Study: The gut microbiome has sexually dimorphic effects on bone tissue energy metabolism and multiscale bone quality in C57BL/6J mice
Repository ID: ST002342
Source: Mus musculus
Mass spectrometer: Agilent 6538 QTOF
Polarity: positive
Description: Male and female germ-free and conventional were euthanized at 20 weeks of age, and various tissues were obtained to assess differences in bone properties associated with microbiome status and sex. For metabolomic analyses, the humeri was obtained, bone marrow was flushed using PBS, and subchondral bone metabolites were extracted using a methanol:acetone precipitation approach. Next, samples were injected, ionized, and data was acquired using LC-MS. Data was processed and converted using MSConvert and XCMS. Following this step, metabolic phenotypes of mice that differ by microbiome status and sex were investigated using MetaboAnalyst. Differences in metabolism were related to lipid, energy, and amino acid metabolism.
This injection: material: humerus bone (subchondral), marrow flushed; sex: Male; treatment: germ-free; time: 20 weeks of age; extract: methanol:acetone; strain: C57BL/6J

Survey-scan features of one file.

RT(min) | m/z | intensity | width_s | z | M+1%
3.87 | 629.305 | 1.2e5 | 11 | 1 | 29
3.87 | 114.891 | 2.1e4 | 19 | - | -
3.87 | 608.377 | 1.0e4 | 15 | - | -
3.87 | 248.866 | 9.3e3 | 25 | - | -
3.89 | 636.409 | 1.2e4 | 11 | - | -
3.89 | 104.229 | 8.2e3 | 52 | - | -
3.93 | 104.275 | 7.0e3 | 20 | - | -
3.96 | 104.282 | 6.7e3 | 19 | - | -
3.98 | 317.209 | 7.2e3 | 8 | - | -
4.00 | 618.343 | 3.4e4 | 14 | 2 | 59
4.00 | 626.324 | 3.0e4 | 12 | 2 | 74
4.00 | 122.923 | 2.1e4 | 23 | - | -
4.00 | 610.352 | 1.7e4 | 14 | - | -
4.00 | 106.108 | 8.2e3 | 26 | - | -
4.00 | 616.364 | 6.9e3 | 8 | - | -
4.03 | 150.123 | 2.8e4 | 133 | 1 | 16
4.03 | 258.896 | 1.1e4 | 22 | - | -
4.05 | 122.095 | 3.5e5 | 125 | - | -
4.05 | 136.110 | 7.0e4 | 131 | - | -
4.05 | 103.127 | 2.1e4 | 87 | - | -
4.07 | 167.152 | 1.7e4 | 42 | - | -
4.09 | 208.152 | 1.1e4 | 42 | - | -
4.09 | 305.957 | 9.4e3 | 8 | - | -
4.09 | 340.176 | 9.1e3 | 8 | - | -
4.09 | 148.000 | 7.6e3 | 7 | - | -
4.12 | 102.127 | 2.8e5 | 91 | - | -
4.12 | 673.330 | 1.2e5 | 11 | 1 | 32
4.12 | 185.958 | 5.2e4 | 11 | - | -
4.12 | 657.363 | 4.0e4 | 11 | 1 | 35
4.12 | 201.928 | 3.8e4 | 11 | - | -
4.12 | 321.928 | 1.5e4 | 8 | - | -
4.12 | 652.397 | 1.3e4 | 8 | - | -
4.12 | 332.953 | 9.2e3 | 7 | - | -
4.12 | 337.902 | 8.7e3 | 8 | - | -
4.12 | 187.955 | 6.7e3 | 7 | - | -
4.14 | 657.354 | 4.3e4 | 11 | 1 | 33
4.14 | 112.046 | 3.3e4 | 31 | - | -
4.14 | 162.145 | 2.7e4 | 127 | - | -
4.14 | 282.043 | 1.7e4 | 27 | - | -
4.14 | 680.433 | 1.5e4 | 10 | - | -
4.14 | 203.929 | 8.0e3 | 8 | - | -
4.16 | 162.123 | 1.7e4 | 127 | - | -
4.16 | 104.250 | 9.2e3 | 12 | - | -
4.16 | 632.370 | 6.8e3 | 11 | - | -
4.18 | 250.196 | 3.7e5 | 7 | 1 | 12
4.18 | 206.170 | 3.2e5 | 8 | 1 | 12
4.18 | 100.109 | 2.0e5 | 14 | 1 | 8
4.18 | 648.343 | 2.7e4 | 12 | 2 | 68
4.18 | 272.178 | 2.6e4 | 5 | - | -
4.18 | 162.109 | 2.1e4 | 7 | - | -
4.18 | 637.875 | 8.0e3 | 11 | 2 | 85
4.18 | 651.890 | 7.3e3 | 8 | - | -
4.21 | 294.221 | 2.1e5 | 5 | 1 | 14
4.21 | 132.075 | 1.7e5 | 7 | - | -
4.21 | 192.121 | 1.0e5 | 7 | - | -
4.21 | 222.164 | 7.8e4 | 5 | - | -
4.21 | 316.206 | 6.9e4 | 5 | - | -
4.21 | 192.010 | 5.6e4 | 8 | - | -
4.21 | 176.035 | 4.6e4 | 7 | - | -
4.21 | 376.201 | 3.3e4 | 8 | 1 | 23
4.21 | 640.354 | 2.2e4 | 12 | 2 | 66
4.21 | 136.045 | 1.9e4 | 7 | - | -
4.21 | 207.982 | 1.7e4 | 8 | - | -
4.21 | 208.007 | 1.5e4 | 7 | - | -
4.21 | 139.121 | 1.2e4 | 30 | - | -
4.21 | 232.149 | 1.2e4 | 8 | - | -
4.21 | 328.009 | 9.7e3 | 7 | - | -
4.23 | 288.174 | 2.1e5 | 7 | 1 | 15
4.23 | 266.193 | 1.9e5 | 7 | - | -
4.23 | 304.147 | 9.0e4 | 7 | 1 | 16
4.23 | 338.247 | 6.4e4 | 5 | 1 | 19
4.23 | 132.099 | 5.9e4 | 8 | - | -
4.23 | 176.062 | 4.0e4 | 8 | - | -
4.23 | 192.034 | 3.0e4 | 8 | - | -
4.23 | 160.132 | 2.7e4 | 10 | - | -
4.23 | 267.193 | 2.4e4 | 7 | - | -
4.23 | 244.148 | 2.2e4 | 7 | - | -
4.23 | 360.232 | 2.0e4 | 7 | - | -
4.23 | 511.209 | 1.1e4 | 10 | - | -
4.23 | 599.259 | 8.3e3 | 7 | - | -
4.25 | 332.198 | 2.2e5 | 10 | 1 | 17
4.25 | 310.218 | 1.5e5 | 8 | 1 | 15
4.25 | 188.065 | 2.6e4 | 10 | - | -
4.25 | 349.176 | 2.4e4 | 7 | - | -
4.25 | 176.159 | 1.8e4 | 8 | - | -
4.25 | 204.153 | 9.6e3 | 7 | - | -
4.28 | 382.276 | 1.0e4 | 7 | - | -
4.28 | 241.996 | 6.7e3 | 8 | - | -
4.30 | 392.199 | 8.2e4 | 11 | 1 | 17
4.30 | 354.244 | 5.0e4 | 16 | 1 | 22
4.30 | 205.153 | 1.2e4 | 10 | - | -
4.30 | 226.022 | 1.1e4 | 11 | - | -
4.30 | 162.047 | 8.3e3 | 10 | - | -
4.30 | 555.232 | 7.8e3 | 15 | - | -
4.32 | 436.224 | 2.8e4 | 15 | 1 | 22
4.32 | 398.270 | 1.7e4 | 30 | - | -
4.32 | 242.012 | 1.0e4 | 14 | - | -
4.34 | 717.353 | 7.4e4 | 12 | 1 | 38
4.34 | 210.048 | 1.5e4 | 8 | - | -
4.37 | 362.189 | 2.9e4 | 10 | - | -
4.37 | 670.356 | 1.6e4 | 11 | 1 | 46
4.37 | 696.429 | 1.4e4 | 10 | 1 | 40
4.37 | 724.459 | 1.1e4 | 10 | 1 | 41
4.37 | 182.075 | 1.1e4 | 19 | - | -
4.37 | 362.685 | 9.3e3 | 10 | - | -
4.37 | 539.262 | 7.7e3 | 12 | - | -
4.37 | 187.955 | 7.1e3 | 16 | - | -
4.37 | 659.889 | 6.7e3 | 10 | 2 | 99
4.39 | 701.385 | 4.7e4 | 10 | 1 | 35
4.39 | 662.366 | 2.1e4 | 12 | 2 | 76
4.39 | 121.083 | 2.0e4 | 23 | - | -
4.39 | 332.953 | 1.6e4 | 12 | - | -
4.39 | 453.157 | 1.5e4 | 10 | 1 | 34
4.39 | 654.379 | 1.1e4 | 11 | 2 | 69
4.41 | 148.000 | 1.9e4 | 15 | - | -
4.41 | 166.083 | 1.5e4 | 23 | - | -
4.41 | 182.080 | 8.7e3 | 20 | - | -
4.41 | 463.970 | 7.8e3 | 11 | - | -
4.43 | 169.983 | 1.1e5 | 20 | 1 | 3
4.43 | 376.221 | 5.8e4 | 18 | 1 | 20
4.43 | 126.019 | 2.8e4 | 18 | - | -
4.43 | 480.254 | 6.7e3 | 15 | - | -
4.46 | 316.980 | 1.7e4 | 16 | - | -
4.50 | 136.045 | 2.0e4 | 8 | - | -
4.50 | 464.278 | 1.2e4 | 15 | - | -
4.53 | 170.028 | 2.5e4 | 10 | - | -
4.53 | 154.056 | 2.1e4 | 8 | - | -
4.53 | 392.165 | 1.1e4 | 15 | - | -
4.55 | 453.164 | 1.7e4 | 15 | - | -
4.55 | 214.136 | 8.6e3 | 22 | - | -
4.57 | 376.187 | 9.9e4 | 22 | 1 | 17
4.57 | 676.393 | 1.7e4 | 10 | 2 | 67
4.57 | 684.376 | 1.4e4 | 11 | 2 | 79
4.57 | 378.200 | 6.9e3 | 15 | - | -
4.59 | 120.078 | 1.6e5 | 26 | - | -
4.59 | 136.074 | 4.7e4 | 25 | - | -
4.59 | 103.053 | 2.9e4 | 26 | - | -
4.59 | 123.042 | 2.3e4 | 25 | - | -
4.59 | 165.050 | 1.9e4 | 25 | - | -
4.59 | 119.048 | 1.2e4 | 10 | - | -
4.59 | 599.386 | 9.9e3 | 8 | - | -
4.59 | 107.045 | 9.2e3 | 23 | - | -
4.62 | 384.196 | 6.4e4 | 10 | 2 | 40
4.62 | 745.408 | 4.9e4 | 10 | 1 | 36
4.62 | 761.388 | 2.7e4 | 11 | 1 | 37
4.62 | 392.186 | 2.2e4 | 8 | 2 | 30
4.62 | 226.043 | 1.7e4 | 23 | - | -
4.62 | 768.487 | 8.4e3 | 19 | - | -
4.64 | 347.287 | 1.0e4 | 10 | - | -
4.64 | 585.369 | 8.7e3 | 7 | - | -
4.66 | 172.130 | 5.1e4 | 10 | - | -
4.66 | 387.277 | 2.7e4 | 14 | 1 | 25
4.66 | 139.117 | 7.1e3 | 87 | - | -
4.68 | 365.293 | 4.5e4 | 8 | 1 | 19
4.68 | 205.063 | 9.3e3 | 57 | - | -
4.71 | 174.143 | 2.0e4 | 33 | - | -
4.71 | 521.331 | 1.0e4 | 10 | - | -
4.71 | 128.140 | 9.0e3 | 31 | - | -
4.73 | 485.351 | 2.3e4 | 10 | 1 | 29
4.73 | 798.527 | 6.7e3 | 11 | - | -
4.75 | 748.516 | 2.9e4 | 10 | 1 | 50
4.75 | 442.295 | 1.7e4 | 8 | - | -
4.75 | 774.534 | 1.7e4 | 11 | - | -
4.75 | 698.404 | 1.6e4 | 10 | 2 | 55
4.75 | 776.548 | 1.5e4 | 11 | 1 | 48
4.75 | 770.503 | 9.9e3 | 11 | - | -
4.75 | 772.512 | 8.7e3 | 14 | 1 | 49
4.75 | 706.395 | 8.7e3 | 8 | 2 | 63
4.75 | 796.513 | 6.9e3 | 10 | - | -
4.75 | 173.199 | 6.7e3 | 10 | - | -
4.77 | 724.516 | 4.8e4 | 10 | 1 | 38
4.77 | 752.547 | 3.0e4 | 12 | 1 | 53
4.77 | 750.535 | 2.2e4 | 12 | 1 | 42
4.77 | 746.501 | 1.7e4 | 10 | 1 | 39
4.77 | 753.549 | 1.4e4 | 15 | - | -
4.80 | 792.543 | 4.9e4 | 8 | 1 | 41
4.80 | 790.527 | 3.6e4 | 10 | 1 | 41
4.80 | 814.527 | 1.7e4 | 10 | 1 | 49
4.80 | 788.514 | 1.3e4 | 14 | 1 | 56
4.80 | 486.325 | 7.3e3 | 10 | - | -
4.82 | 768.544 | 6.2e4 | 8 | 1 | 48
4.82 | 764.510 | 2.8e4 | 10 | 1 | 44
4.82 | 766.531 | 2.5e4 | 12 | 1 | 43
4.82 | 214.003 | 1.5e4 | 29 | - | -
4.82 | 812.513 | 1.5e4 | 14 | 1 | 46
4.82 | 786.494 | 1.0e4 | 11 | 1 | 52
4.84 | 740.517 | 2.1e4 | 11 | 1 | 45
4.84 | 726.530 | 1.6e4 | 14 | 1 | 30
4.84 | 728.547 | 9.5e3 | 11 | - | -
4.84 | 762.492 | 9.0e3 | 12 | - | -
4.84 | 754.561 | 8.8e3 | 15 | - | -
4.84 | 147.087 | 7.0e3 | 50 | - | -
4.87 | 406.214 | 8.9e4 | 8 | 2 | 39
4.87 | 789.433 | 3.7e4 | 8 | 1 | 36
4.87 | 414.202 | 1.8e4 | 8 | 1 | 37
4.87 | 137.106 | 1.4e4 | 121 | - | -
4.87 | 805.411 | 1.2e4 | 8 | - | -
4.87 | 700.519 | 9.7e3 | 12 | 1 | 55
4.87 | 702.536 | 8.1e3 | 11 | - | -
4.87 | 784.476 | 7.6e3 | 10 | - | -
